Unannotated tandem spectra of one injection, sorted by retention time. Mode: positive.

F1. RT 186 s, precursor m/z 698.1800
698.1807	450
678.2523	30
656.1683	999
654.3318	129
638.1687	32
637.3067	806
626.1604	43
619.2911	30
618.3823	87
618.1838	145
612.1838	62
594.1682	84
589.3244	25
581.2430	369
579.1495	29
559.1714	28
553.2589	41
525.1812	101
521.1382	107
498.1425	28
393.0915	27
337.0225	22

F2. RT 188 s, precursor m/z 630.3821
624.4466	507
607.4175	118
454.3681	11
431.3862	999
199.0206	16
165.0903	257
141.0178	11

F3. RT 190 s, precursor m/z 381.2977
381.2979	421
369.2884	999
369.2450	22
367.2824	362
359.2448	44
341.2321	27

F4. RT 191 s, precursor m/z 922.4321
922.4340	999
711.5760	16
657.1707	8
656.1708	688
651.5443	10
638.1586	37
626.1594	13
612.1781	10
594.1687	39
521.1409	25
367.2826	183

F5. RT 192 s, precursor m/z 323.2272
302.3086	999
302.2961	266
302.1502	399
302.0803	333
127.0875	130
84.0829	35
56.9848	58
56.9795	29
56.9656	145

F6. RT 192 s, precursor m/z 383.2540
383.2566	631
377.2562	59
373.2730	23
373.2609	40
359.2463	731
355.2518	29
341.2369	999
327.2194	13
323.2491	85
323.2271	103
323.1782	19
323.1054	17
302.3043	23
149.1288	26

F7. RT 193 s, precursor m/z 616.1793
616.1757	999
614.2117	7
597.3989	172
580.3740	19
574.3831	15
557.1623	110
552.4011	7
524.3106	7
498.1465	12
219.1741	439
203.1412	15

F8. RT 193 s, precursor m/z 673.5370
673.5337	559
667.5163	576
632.1755	22
631.5048	27
625.5031	24
616.1744	936
614.1812	73
607.4995	135
597.4000	43
557.1921	24
557.1609	148
498.1484	20
401.2589	18
389.2649	48
383.2503	33
367.2813	189
359.2452	123
347.2504	19
345.2294	83
341.2355	90
329.2419	999
327.2206	66

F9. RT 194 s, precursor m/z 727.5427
727.5350	63
719.5594	999
685.5265	21
673.5324	28
667.5170	645
616.1755	28
607.4968	73
443.2658	134
401.2552	15
383.2526	43
359.2452	27
345.2304	44
341.2353	32
329.2430	33
327.2202	46
323.2240	11

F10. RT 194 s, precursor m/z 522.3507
522.3561	999
504.3762	96
504.3587	32
449.1341	60
366.3363	27
366.2877	82
366.2763	27
366.2291	354
347.1619	53
329.2951	52
241.1160	166
184.0723	448
124.9968	64
104.1055	15

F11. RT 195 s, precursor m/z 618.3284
618.3299	999
616.1791	30
615.4847	12
615.4579	42
615.3452	120
615.1831	105
602.4465	11
602.3545	483
570.3803	6
559.1668	29
558.1674	6
557.1622	8
556.1716	14
522.3546	24
497.2722	9
384.1906	15
219.1711	6

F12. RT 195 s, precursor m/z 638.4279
638.4251	159
621.3139	15
618.3275	999
618.1830	359
616.1878	12
616.1688	10
615.4508	14
615.3466	79
615.2141	13
615.1846	14
615.1608	10
602.3562	270
559.1673	46
558.1702	14
557.1514	28
499.1626	30
59.0622	101

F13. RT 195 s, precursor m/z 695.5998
695.5989	246
678.2394	30
638.5538	18
638.4278	172
638.2994	14
621.3254	25
621.3113	11
618.3323	429
618.1866	207
615.4523	27
615.3447	41
615.2023	22
602.3573	112
593.3665	11
580.5397	16
559.1837	18
557.1541	17
522.3441	12
369.3171	13
351.3078	999
350.3056	48

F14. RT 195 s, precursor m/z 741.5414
741.5383	151
696.1919	15
695.6204	44
695.5978	127
695.3652	25
678.2423	12
638.4283	55
638.3015	12
618.3320	206
618.2010	14
618.1810	48
616.1723	12
615.3458	14
602.3550	68
580.5457	34
411.3600	16
351.3083	999
350.3062	52
350.1953	11
219.1754	13
184.0730	18

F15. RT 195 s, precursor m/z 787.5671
787.5625	999
741.5445	326
741.4761	43
727.5437	356
695.6060	156
695.4944	28
695.3721	53
667.5161	173
653.4999	63
638.4285	88
635.4901	51
618.3282	157
618.1769	44
602.3527	55
461.2790	56
443.2691	747
401.2583	97
383.2444	68
351.3086	547
345.2309	120
327.2215	93
184.0706	68

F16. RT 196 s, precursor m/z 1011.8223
1011.8102	745
951.7932	25
946.6556	82
946.4178	20
787.5643	24
727.5395	117
685.5330	23
667.5167	677
653.4987	23
635.4952	12
617.1887	17
603.3619	12
602.3564	999
443.2697	19
401.2550	24
383.2486	12
367.2805	25
345.2299	18
327.2180	15

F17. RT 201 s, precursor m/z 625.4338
625.4350	609
623.4450	13
575.3883	999
557.4580	14
516.3136	416
515.3193	58
436.3460	17
413.2618	33
370.3423	40

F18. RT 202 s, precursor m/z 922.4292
922.4344	999
862.4565	13
657.1790	9
656.2350	9
656.1697	685
638.1575	32
625.4327	754
612.1768	20
594.1602	32
575.3879	404
574.3861	8
539.1580	10
521.1458	34
516.3119	204
515.3143	44
432.3923	9
413.2704	25
370.3341	18

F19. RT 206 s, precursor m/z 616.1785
616.1762	999
614.2199	8
578.4174	288
560.4045	22
557.1641	128
498.1477	14
184.0719	30

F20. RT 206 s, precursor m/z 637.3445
616.1746	999
581.2759	60
578.4162	44
557.1616	181
525.2136	15
498.1468	31
353.1867	50
297.1269	11
165.0292	12

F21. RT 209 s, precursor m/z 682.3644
682.3649	999
680.1559	7
677.2993	55
665.3505	26
659.2988	576
657.1670	7
641.4678	8
641.4371	7
641.4225	8
640.1954	27
637.3409	283
618.1898	9
617.1724	10
614.1767	9
581.2780	27
531.2701	21
525.2167	8
498.1458	7
353.1866	24
219.1840	7
119.0841	15
59.0652	7

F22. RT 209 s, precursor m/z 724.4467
724.4371	999
682.5667	9
682.3651	527
682.2215	8
677.2982	18
665.3338	17
659.3210	36
659.2853	67
641.4249	6
640.1968	13
637.3418	175
617.1756	9
581.2815	29
531.2732	8
525.2164	6
391.2837	8
353.1841	15
88.1124	64
88.0753	6

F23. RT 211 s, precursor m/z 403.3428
393.3433	275
393.3167	157
393.2913	999
393.2160	79
386.3364	214
386.2989	117
385.3259	194
341.2712	640
341.0940	110
292.9830	68
281.1610	166
280.1526	99
191.0679	164
168.0358	238
167.0337	148
151.0275	628
150.0279	953
149.0238	715

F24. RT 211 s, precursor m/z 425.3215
425.3211	999
403.3629	18
403.3439	70
403.2404	70
393.3607	69
393.3020	240
386.3247	77
385.3326	252
281.1717	44
190.9933	54
150.0272	11
149.0331	32
131.0841	40
59.0644	20

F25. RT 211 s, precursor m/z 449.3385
449.3371	343
425.3596	48
425.3230	587
393.3065	38
393.2887	25
393.2733	25
385.3281	62
153.1290	31
59.0616	999

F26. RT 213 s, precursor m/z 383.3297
383.3298	999
363.3262	21
363.2729	16
363.2488	904
363.1491	115
340.9950	30
323.0005	30
251.1246	89
171.1195	22
163.1438	14
157.0987	14
145.0991	26
142.0753	13
130.9335	19
81.0695	37

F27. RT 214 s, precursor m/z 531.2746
531.2740	999
436.3408	989
429.2498	22
429.2309	14
413.2651	146
411.1812	49
397.2009	55
397.1834	21
391.2848	714
307.1170	76
279.1602	144
263.1272	55
261.1432	24
243.1017	43
237.1676	16
235.1495	37
209.0795	22
167.0336	100
149.0231	503
133.0635	198
119.0849	732
117.0696	26

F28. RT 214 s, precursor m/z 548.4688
548.4634	136
531.4346	118
531.3652	39
531.2714	999
531.1264	29
436.3394	77
411.1757	53
397.2017	135
391.2829	80
307.1141	50
279.2301	163
263.1272	51
261.1136	16
253.1545	19
251.1984	96
243.2089	15
243.1024	29
235.1476	38
209.1514	13
135.0817	13
133.0630	95
119.0840	248

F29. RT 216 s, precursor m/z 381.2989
381.2961	337
310.3085	999
310.2244	12
295.0040	16
293.2833	160
293.1935	20
280.1954	12
275.2726	93
268.3002	26
237.1094	36
232.9731	42
177.1651	16
170.1546	12
149.1284	13
135.1158	18

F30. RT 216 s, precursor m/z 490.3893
490.3835	999
473.3006	25
381.3283	69
381.2953	679
381.2499	101
371.2385	134
339.2981	12
332.2860	183
328.1627	35
310.3109	527
296.9842	33
293.2845	86
275.2733	67
265.2719	74
233.1541	10
208.9605	37
100.1116	416
88.1136	32
83.0875	12
55.0607	29

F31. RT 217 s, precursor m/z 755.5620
755.5594	335
738.5313	297
720.5217	16
678.1482	12
576.3313	47
531.2716	83
498.2876	505
480.2773	999
462.2656	290
450.2664	12
355.2627	72
337.2523	69
319.2417	21
126.0215	51

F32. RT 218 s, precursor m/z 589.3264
589.3275	999
571.2290	22
533.1694	27
491.1393	7
393.2099	6
382.9037	18
149.0228	135
59.0617	304

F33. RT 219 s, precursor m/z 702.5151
702.5153	999
700.2461	16
660.1471	5
646.3904	12
617.1824	15
616.1736	52
589.4205	19
589.3740	10
589.3304	141
544.3495	6
503.2880	47
485.1818	6
393.2945	23
391.2828	18
312.3233	7
309.1668	8
177.0901	279
149.0229	10
133.0832	12
133.0641	28

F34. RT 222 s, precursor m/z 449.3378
449.3350	592
423.3436	893
423.3081	22
332.2934	25
59.0624	999

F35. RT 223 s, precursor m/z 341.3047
341.3050	771
320.2944	999
320.2661	79
320.1676	39
302.2871	38
285.1718	148
267.2719	54
195.0175	46
167.0841	14
153.0917	54
152.0605	81
71.0840	28

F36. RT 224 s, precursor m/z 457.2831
457.2869	496
415.2775	37
401.2224	200
398.4113	21
397.2909	36
397.2658	119
395.3419	999
378.3098	153
373.2588	25
359.3138	103
359.2458	142
355.2520	109
345.1592	52
341.3065	252
341.2364	198
323.2281	35
314.2842	70
303.1779	38
298.3178	32
289.0927	31
285.1753	22
191.0524	50

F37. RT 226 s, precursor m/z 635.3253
635.3248	999
633.3089	18
618.1728	89
579.2637	262
573.1799	19
559.1749	34
523.1969	161
467.1378	89
361.0935	30
359.3752	45
359.2188	16
359.2035	35
342.0934	17
341.3042	28
305.0286	13
298.3118	110
279.1142	20
271.2083	24
241.1932	23
219.1728	60
215.1397	22
163.1107	44

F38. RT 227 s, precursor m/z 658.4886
658.4882	999
635.4789	24
635.3249	482
635.1788	44
618.1882	68
617.1804	158
598.4183	14
579.2847	20
579.2619	102
573.1790	11
558.1579	13
523.2010	83
467.1522	27
467.1346	39
459.2574	66
361.0984	17
335.1793	16
309.1710	14
279.1114	12
219.1745	18
177.0905	405
133.0643	35

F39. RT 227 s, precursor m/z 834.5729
834.5765	480
817.5475	999
772.5311	51
761.4834	143
716.4620	31
705.4261	33
688.3930	53
660.4066	58
658.4886	514
658.3116	218
635.3257	53
632.3341	89
617.1772	78
604.3372	39
576.2676	116
554.3588	51
526.2889	37
470.2277	35
459.2608	38
336.1925	37
219.1744	43
177.0909	81

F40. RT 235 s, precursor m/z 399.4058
399.4049	981
381.3842	699
381.3315	35
381.3041	392
381.2234	32
381.1880	21
356.9776	126
341.3545	403
336.3249	83
335.0316	33
319.2964	48
299.1642	93
292.9885	40
265.2721	18
208.9630	30
203.0668	47
199.0751	76
173.0946	57
157.0981	18
130.1578	96
88.1129	22
59.0623	999

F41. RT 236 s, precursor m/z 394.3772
394.3758	142
377.3256	80
358.3072	999
341.1115	19
341.0913	119
336.3270	103
335.0329	13
319.3026	67
313.3253	13
307.9894	15
292.9831	49
274.9754	21
195.1225	49
170.0414	14
169.0392	29
168.0369	20
152.0308	38
151.0276	90
150.0254	107
149.0234	85
84.0855	14
59.0623	436

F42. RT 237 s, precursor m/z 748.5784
748.5825	342
732.2042	12
732.1575	26
732.1088	12
731.6302	78
731.5745	46
731.5217	43
731.4600	47
731.3353	17
687.4463	20
617.1999	14
616.1860	29
474.2554	16
413.2658	999
392.3090	17
391.2820	14
358.3068	151
341.3518	714
341.0898	18
340.2704	34
301.1411	22
184.0739	77

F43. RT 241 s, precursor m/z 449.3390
449.3380	475
435.3445	84
435.2890	32
435.1716	27
413.2660	598
393.2783	27
301.1388	33
59.0626	999

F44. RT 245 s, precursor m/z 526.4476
456.4037	212
456.3724	355
456.3032	92
439.3397	999
430.3997	89
430.3836	157
415.2733	800
414.3025	70
414.2652	158
395.3507	159
361.3248	168
351.3264	623
333.3151	417
327.1994	113
317.3145	111
315.3210	92
315.2991	134
193.1719	105
185.0767	70
184.0719	99
136.0875	123
88.1125	417

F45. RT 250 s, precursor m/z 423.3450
423.3438	227
406.3640	105
405.3432	157
393.2879	418
391.3232	116
373.3131	251
307.2227	114
293.2107	133
293.0524	111
280.1604	130
279.2007	136
251.1637	144
231.1554	79
205.1183	139
187.1100	89
168.0390	131
167.0342	130
165.0866	92
151.0709	124
151.0272	583
150.0254	696
149.0229	999

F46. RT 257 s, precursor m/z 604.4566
604.4581	733
586.4467	323
576.5340	32
576.4959	408
576.4154	71
576.3442	74
559.4695	999
545.3470	45
541.4561	195
531.2675	35
523.4537	110
439.3621	25
433.1467	25
416.3766	65
403.3584	29
334.2489	22
334.2377	84
293.2480	29
291.2365	29
279.2320	229
253.2141	49
209.1539	23

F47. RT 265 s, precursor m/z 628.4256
611.4829	105
611.4263	268
610.4600	38
569.3564	538
530.4911	22
485.3448	43
415.2286	25
414.2702	35
371.1056	48
355.0717	18
350.3419	999
332.2397	18
326.3441	399
299.0593	21
238.1516	19
238.1059	34
223.0671	18
182.1490	30
177.0903	276
146.9806	35
135.0801	33
119.0849	66

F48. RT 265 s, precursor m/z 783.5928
766.5685	349
748.5654	26
723.4968	16
647.5121	759
647.1625	28
629.4921	21
628.5173	27
628.4748	27
628.4429	53
617.1895	18
569.3519	24
498.2859	528
480.2795	999
462.2687	296
413.2663	43
393.2984	76
355.2644	90
337.2531	106
319.2365	22
185.0750	36
184.0731	404
126.0221	65

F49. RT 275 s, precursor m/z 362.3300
362.3315	272
338.3413	999
321.3154	176
320.3379	10
303.3039	112
296.3293	22
268.2598	14
233.2230	10
198.1874	10
191.1759	11
163.1469	10
149.1311	19
135.1157	20

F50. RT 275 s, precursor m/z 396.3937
396.3942	261
362.3627	11
362.3329	144
351.3425	14
338.3418	251
321.3128	20
303.3007	24
59.0622	999

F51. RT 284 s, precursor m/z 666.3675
666.3690	999
664.2363	9
643.2928	349
621.3116	819
565.2495	58
509.1851	66
453.1231	17
433.1556	14
335.1770	16
279.1142	9
271.2060	9

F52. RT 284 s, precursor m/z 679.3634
679.3650	999
677.1801	5
666.3683	119
643.2925	8
621.3113	246
619.1859	5
565.2474	25
509.1859	37
453.1226	12
433.1541	10
335.1772	6
279.1144	5
223.0518	6
59.0624	119

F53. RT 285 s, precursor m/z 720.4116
720.4146	336
679.3619	999
666.3673	16
621.3111	82
565.2500	12
509.1859	20
100.1123	32

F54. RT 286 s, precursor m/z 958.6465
958.6469	483
772.5490	163
722.4288	14
621.3112	999
565.2474	88
509.1835	81
453.1183	12
338.3442	11
335.1762	23
271.2040	11
184.0722	17

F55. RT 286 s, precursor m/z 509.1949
507.5684	36
453.1219	836
397.0599	233
297.1230	110
279.1141	230
241.0622	182
223.0511	999
205.0423	54
187.0316	28
175.0142	33
159.0800	26
147.0228	36
143.0843	44
141.0684	35
57.0727	34

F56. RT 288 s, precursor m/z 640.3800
623.3156	999
622.3136	57
621.3226	10
567.2549	199
566.2516	51
511.1922	215
510.1894	116
509.1857	17
455.1292	44
454.1261	35
337.1837	20
336.1805	27
335.1765	16
281.1210	12
280.1180	21
279.1144	17
272.2090	15
271.2055	11
224.0549	16
223.0515	21

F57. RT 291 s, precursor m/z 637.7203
622.9389	35
622.5757	13
622.3569	15
621.3099	999
619.3239	20
565.2489	369
509.1856	428
453.1239	138
433.1549	17
397.0611	25
335.1786	111
297.1259	12
279.1154	84
271.2065	66
243.1747	11
241.1954	11
241.0628	10
223.0524	62
215.1434	25

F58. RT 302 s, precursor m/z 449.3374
449.3398	114
413.2649	999
301.1420	32
59.0622	247

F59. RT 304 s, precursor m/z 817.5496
817.5489	999
800.5223	158
744.4575	156
708.5470	12
708.4150	325
688.3953	323
632.3331	118
582.3530	63
576.2698	40
526.2914	74
470.2292	97
414.2732	9
413.2712	10
364.1879	50
354.3739	8
346.1777	11
308.1235	24
235.1711	11
219.1742	307
184.0744	8
179.1060	137
163.1115	58

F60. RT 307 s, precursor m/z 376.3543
376.3529	533
341.2312	60
279.0916	999
237.0797	227
237.0639	76
237.0429	76
237.0249	76
219.0892	73
219.0574	470
209.0928	71
209.0765	71
209.0356	71
205.0836	23
195.0561	194
195.0195	693
177.0459	228
177.0065	277
176.0221	87
173.0481	43
171.0340	43
149.0230	636
121.0258	36

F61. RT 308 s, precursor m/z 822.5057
822.5013	999
763.4952	9
675.5422	835
675.4211	11
657.5361	11
639.4922	9
617.1847	10
616.1754	121
615.1763	10
604.3340	28
386.1674	24
184.0733	344

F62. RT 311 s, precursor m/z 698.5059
670.5122	26
670.4682	73
657.1691	102
656.1685	786
653.4784	51
653.4470	107
653.3922	30
639.4521	999
638.4533	133
638.1609	40
612.1805	30
608.4633	616
594.1641	66
590.4498	63
579.1478	31
521.1378	110
519.3674	115
515.4602	565
514.4603	119
501.3583	61
385.2938	94
239.2368	27

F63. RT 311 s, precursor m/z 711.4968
711.5048	159
699.1671	11
698.5276	999
698.1776	71
697.5184	16
670.4674	18
657.1715	30
656.1694	245
651.1485	17
651.1286	13
639.4518	354
638.4456	12
612.1745	17
608.4659	38
594.1611	33
579.1525	12
521.1380	21
519.3738	18
515.4620	227
514.4589	38
498.1522	12
385.2972	15

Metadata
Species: Mus musculus
Study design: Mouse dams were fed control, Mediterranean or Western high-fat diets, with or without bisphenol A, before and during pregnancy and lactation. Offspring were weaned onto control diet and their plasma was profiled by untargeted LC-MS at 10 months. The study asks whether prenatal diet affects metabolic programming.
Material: plasma
Treatment: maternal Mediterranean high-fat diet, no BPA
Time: 10 months
Title: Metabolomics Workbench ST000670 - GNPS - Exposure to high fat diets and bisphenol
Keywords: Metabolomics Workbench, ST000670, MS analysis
